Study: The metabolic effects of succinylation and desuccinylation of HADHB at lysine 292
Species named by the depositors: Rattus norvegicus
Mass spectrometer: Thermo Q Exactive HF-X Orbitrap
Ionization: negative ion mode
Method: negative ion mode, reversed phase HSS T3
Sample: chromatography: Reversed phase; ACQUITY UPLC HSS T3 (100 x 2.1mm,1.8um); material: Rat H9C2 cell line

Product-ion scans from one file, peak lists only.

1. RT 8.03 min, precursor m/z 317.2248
63.962(0.164)
64.952(0.257)
78.958(0.559)
79.956(0.689)
80.964(0.550)
83.049(0.224)
91.021(0.294)
93.017(0.206)
96.960(0.195)
140.043(0.149)
169.010(0.151)
253.161(0.225)
255.232(0.305)
256.237(1.000)
270.286(0.281)
272.943(0.834)
284.263(0.255)
315.273(0.152)

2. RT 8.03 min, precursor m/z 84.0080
55.018(0.136)
65.000(0.250)
66.958(0.071)
77.872(0.069)
84.008(1.000)

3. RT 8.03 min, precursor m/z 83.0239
68.001(0.011)
83.024(1.000)

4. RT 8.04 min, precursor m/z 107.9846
65.013(1.000)
65.998(0.114)
66.009(0.060)
66.016(0.091)
67.029(0.159)
79.956(0.119)
80.964(0.035)
82.029(0.032)
90.009(0.026)
107.982(0.035)

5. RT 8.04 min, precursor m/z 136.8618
65.997(0.006)
78.958(0.013)
79.956(0.021)
80.964(0.012)
93.027(0.009)
93.034(0.067)
94.029(0.007)
99.925(0.010)
105.959(0.005)
106.039(0.007)
108.021(0.036)
120.959(0.007)
136.862(1.000)

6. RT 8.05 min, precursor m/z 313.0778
58.995(0.029)
59.013(0.043)
74.024(0.028)
74.989(0.165)
75.007(0.539)
78.041(0.028)
91.021(1.000)
93.000(0.089)
183.012(0.401)
184.015(0.421)
185.008(0.171)
185.022(0.072)
186.013(0.056)
198.034(0.027)
255.232(0.275)
266.287(0.039)
267.267(0.115)
283.262(0.695)

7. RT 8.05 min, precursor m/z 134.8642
65.013(0.015)
80.964(0.008)
92.024(0.086)
99.925(0.009)
107.036(0.017)
134.864(1.000)

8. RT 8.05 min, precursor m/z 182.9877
65.013(0.026)
68.994(0.589)
112.985(1.000)
119.049(0.062)
123.007(0.033)
130.039(0.023)
143.047(0.055)
153.005(0.044)
155.034(0.025)
156.055(0.059)
157.051(0.083)

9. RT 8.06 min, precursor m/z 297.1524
79.957(0.006)
96.959(0.008)
149.009(0.093)
150.008(0.006)
170.003(0.008)
183.012(0.194)
184.018(0.052)
197.026(0.008)
198.033(0.010)
216.009(0.008)
239.237(0.012)
251.238(0.017)
253.252(0.015)
264.984(0.055)
265.983(0.006)
279.232(0.008)
281.014(0.026)
297.152(1.000)

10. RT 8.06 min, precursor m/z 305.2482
59.013(0.101)
61.987(0.014)
66.083(0.007)
71.013(0.007)
78.958(0.026)
79.956(0.195)
80.964(0.041)
81.952(0.010)
83.049(0.015)
96.959(0.019)
106.039(0.010)
220.147(0.020)
221.153(0.007)
233.228(0.011)
261.259(0.015)
269.762(0.007)
287.239(0.018)
305.249(1.000)

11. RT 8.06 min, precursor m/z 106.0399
64.018(0.107)
65.013(0.175)
106.040(1.000)

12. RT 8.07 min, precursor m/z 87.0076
59.013(0.043)
72.992(0.055)
87.007(1.000)

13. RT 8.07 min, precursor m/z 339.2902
74.024(0.072)
170.003(0.050)
183.012(1.000)
184.019(0.147)
197.026(0.084)
198.034(0.048)
239.075(0.026)
255.232(0.301)
339.292(0.088)

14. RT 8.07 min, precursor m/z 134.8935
65.013(0.048)
65.997(0.012)
80.964(0.017)
92.024(0.247)
99.925(0.020)
106.040(0.012)
107.024(0.016)
107.036(0.041)
134.893(1.000)

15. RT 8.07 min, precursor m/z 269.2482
59.013(0.018)
62.963(0.011)
96.959(0.005)
225.219(0.007)
241.219(0.011)
269.249(1.000)

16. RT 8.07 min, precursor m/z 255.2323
255.166(0.005)
255.232(1.000)
255.298(0.006)

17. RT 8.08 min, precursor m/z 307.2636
96.959(0.011)
307.262(1.000)

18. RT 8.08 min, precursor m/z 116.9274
65.014(0.006)
73.029(0.016)
89.013(0.006)
90.009(0.011)
99.925(0.161)
100.924(0.007)
116.927(1.000)

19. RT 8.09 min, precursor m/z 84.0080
68.001(0.680)
84.008(1.000)

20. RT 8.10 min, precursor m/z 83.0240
68.001(0.026)
83.024(1.000)

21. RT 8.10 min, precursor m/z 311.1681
170.003(0.006)
183.012(0.199)
184.018(0.051)
197.026(0.010)
198.034(0.010)
216.009(0.005)
311.167(1.000)

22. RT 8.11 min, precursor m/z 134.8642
65.014(0.025)
65.997(0.008)
66.008(0.006)
80.964(0.007)
92.024(0.129)
99.925(0.009)
107.024(0.007)
107.036(0.035)
134.864(1.000)

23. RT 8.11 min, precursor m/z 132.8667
65.013(0.019)
67.029(0.009)
71.013(0.013)
91.029(0.013)
92.024(0.007)
106.040(0.010)
107.036(0.018)
115.002(0.025)
132.867(1.000)

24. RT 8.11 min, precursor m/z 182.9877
65.013(0.022)
68.994(0.567)
79.956(0.020)
112.985(1.000)
119.048(0.054)
123.007(0.046)
143.047(0.050)
153.005(0.046)
156.056(0.040)
157.051(0.055)

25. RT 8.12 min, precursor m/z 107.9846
64.006(0.029)
65.013(1.000)
65.997(0.125)
66.008(0.043)
66.017(0.095)
67.029(0.145)
79.956(0.085)
81.045(0.023)
82.029(0.032)

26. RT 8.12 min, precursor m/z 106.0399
64.018(0.103)
65.013(0.208)
78.955(0.012)
79.956(0.019)
106.040(1.000)

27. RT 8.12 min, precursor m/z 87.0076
59.013(0.060)
80.949(0.025)
87.007(1.000)

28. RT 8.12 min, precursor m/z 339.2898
74.024(0.081)
170.003(0.046)
183.012(1.000)
184.019(0.139)
197.026(0.082)
198.034(0.046)
255.232(0.179)
339.285(0.075)

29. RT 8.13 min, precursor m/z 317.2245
59.013(0.145)
61.988(0.093)
63.961(0.142)
64.952(1.000)
65.013(0.075)
66.008(0.098)
78.958(0.234)
79.956(0.209)
80.964(0.220)
83.049(0.074)
95.916(0.350)
96.959(0.143)
106.040(0.143)
253.161(0.484)
255.232(0.184)
256.237(0.416)
272.944(0.199)
304.991(0.072)

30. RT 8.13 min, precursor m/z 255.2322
255.166(0.006)
255.232(1.000)

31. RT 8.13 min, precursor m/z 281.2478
281.175(0.007)
281.246(1.000)
281.322(0.005)

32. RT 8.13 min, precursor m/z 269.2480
269.221(0.030)
269.249(1.000)
269.301(0.006)
269.316(0.007)

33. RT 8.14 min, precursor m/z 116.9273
73.029(0.019)
99.925(0.160)
100.925(0.010)
116.927(1.000)

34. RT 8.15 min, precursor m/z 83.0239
62.048(0.010)
68.001(0.017)
83.024(1.000)

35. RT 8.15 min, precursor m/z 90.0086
50.002(0.066)
71.013(0.027)
74.989(0.282)
87.007(0.022)
90.009(1.000)

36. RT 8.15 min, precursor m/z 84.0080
82.953(0.097)
83.024(1.000)
84.008(0.043)
84.021(0.018)
84.027(0.078)

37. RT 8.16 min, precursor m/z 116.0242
65.013(0.035)
73.029(0.162)
89.013(0.036)
99.925(1.000)
116.025(0.098)

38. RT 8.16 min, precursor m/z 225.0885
59.013(0.237)
65.013(0.100)
66.009(0.087)
74.989(0.239)
93.000(0.084)
96.959(0.117)
106.040(0.092)
112.985(0.086)
156.055(0.147)
157.051(0.081)
159.067(0.073)
171.066(0.115)
183.068(0.086)
185.071(0.070)
198.078(0.206)
208.974(1.000)
209.977(0.116)
225.089(0.109)

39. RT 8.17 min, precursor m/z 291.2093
59.013(0.876)
61.987(0.097)
79.956(1.000)
80.964(0.233)
84.113(0.063)
96.959(0.210)
97.898(0.064)
106.040(0.073)
172.953(0.174)

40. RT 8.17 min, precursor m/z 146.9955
61.987(0.775)
64.018(0.323)
65.013(0.358)
68.994(0.548)
82.040(0.868)
84.008(1.000)
85.028(0.449)
103.039(0.351)
105.045(0.843)
106.039(0.597)
110.108(0.328)
129.019(0.417)
133.164(0.326)

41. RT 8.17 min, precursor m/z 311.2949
79.956(0.006)
170.003(0.007)
183.012(0.217)
184.019(0.060)
197.025(0.011)
198.034(0.013)
311.297(1.000)

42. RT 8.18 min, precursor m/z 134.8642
65.013(0.011)
80.964(0.007)
92.024(0.085)
99.925(0.008)
107.035(0.021)
134.864(1.000)

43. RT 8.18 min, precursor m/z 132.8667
65.014(0.010)
71.013(0.008)
91.029(0.008)
107.035(0.015)
115.002(0.017)
132.867(1.000)

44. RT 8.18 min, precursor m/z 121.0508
51.906(0.055)
57.024(0.070)
65.013(0.068)
93.034(0.093)
121.051(1.000)

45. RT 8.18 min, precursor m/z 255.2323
255.232(1.000)
255.293(0.006)

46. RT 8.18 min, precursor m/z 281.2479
281.175(0.007)
281.191(0.005)
281.246(1.000)
281.322(0.007)

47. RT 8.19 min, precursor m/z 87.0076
86.006(0.094)
87.002(1.000)
87.007(0.559)
87.044(0.107)

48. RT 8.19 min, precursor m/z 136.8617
65.013(0.008)
65.997(0.008)
67.029(0.008)
78.958(0.013)
79.956(0.008)
80.964(0.015)
93.034(0.032)
99.925(0.007)
108.021(0.018)
120.959(0.009)
136.862(1.000)

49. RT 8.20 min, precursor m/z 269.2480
269.178(0.006)
269.249(1.000)
269.301(0.006)
269.316(0.007)

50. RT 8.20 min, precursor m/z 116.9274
65.013(0.009)
73.029(0.017)
89.013(0.008)
90.009(0.016)
99.925(0.163)
100.925(0.009)
116.927(1.000)

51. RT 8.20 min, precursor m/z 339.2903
57.034(0.026)
71.049(0.030)
74.024(0.105)
170.003(0.044)
183.012(1.000)
184.019(0.135)
197.026(0.079)
198.033(0.042)
255.232(0.072)
283.262(0.051)
295.301(0.087)
321.277(0.037)

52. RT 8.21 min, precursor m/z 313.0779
58.995(0.031)
59.013(0.040)
72.998(0.056)
74.024(0.029)
74.989(0.142)
75.008(0.122)
91.021(1.000)
93.000(0.099)
183.012(0.230)
184.015(0.243)
185.006(0.101)
185.025(0.024)
186.015(0.027)
198.031(0.031)
255.233(0.068)
266.286(0.043)
267.267(0.208)
283.263(0.150)

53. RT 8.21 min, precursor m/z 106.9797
64.018(0.197)
65.013(1.000)
65.997(0.022)
66.008(0.034)
66.016(0.023)
79.956(0.116)
80.964(0.033)
106.980(0.560)

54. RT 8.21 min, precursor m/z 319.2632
59.013(0.062)
63.961(0.054)
66.098(0.009)
79.956(0.077)
80.964(0.343)
83.049(0.016)
96.959(0.019)
106.978(0.011)
255.232(0.013)
275.238(0.013)
275.272(0.019)
301.252(0.018)
317.248(0.014)
319.265(1.000)

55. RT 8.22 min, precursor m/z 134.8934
65.013(0.031)
80.964(0.022)
92.024(0.358)
99.925(0.026)
107.035(0.034)
134.893(1.000)

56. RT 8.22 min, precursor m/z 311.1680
170.003(0.007)
183.012(0.198)
184.019(0.047)
197.026(0.011)
198.034(0.010)
216.009(0.006)
311.167(1.000)

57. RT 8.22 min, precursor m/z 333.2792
59.013(0.014)
79.956(0.010)
80.964(0.026)
315.266(0.007)
331.265(0.008)
333.281(1.000)

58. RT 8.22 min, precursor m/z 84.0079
65.888(0.331)
84.008(1.000)

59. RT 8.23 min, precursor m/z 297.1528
59.013(0.015)
79.957(0.009)
96.959(0.011)
149.009(0.200)
150.010(0.009)
183.012(0.173)
184.018(0.048)
197.026(0.015)
198.034(0.008)
251.239(0.010)
253.252(0.023)
264.984(0.108)
265.983(0.017)
279.232(0.019)
281.013(0.059)
282.018(0.008)
282.991(0.012)
297.152(1.000)

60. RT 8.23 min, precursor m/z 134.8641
92.024(0.056)
107.035(0.007)
134.864(1.000)
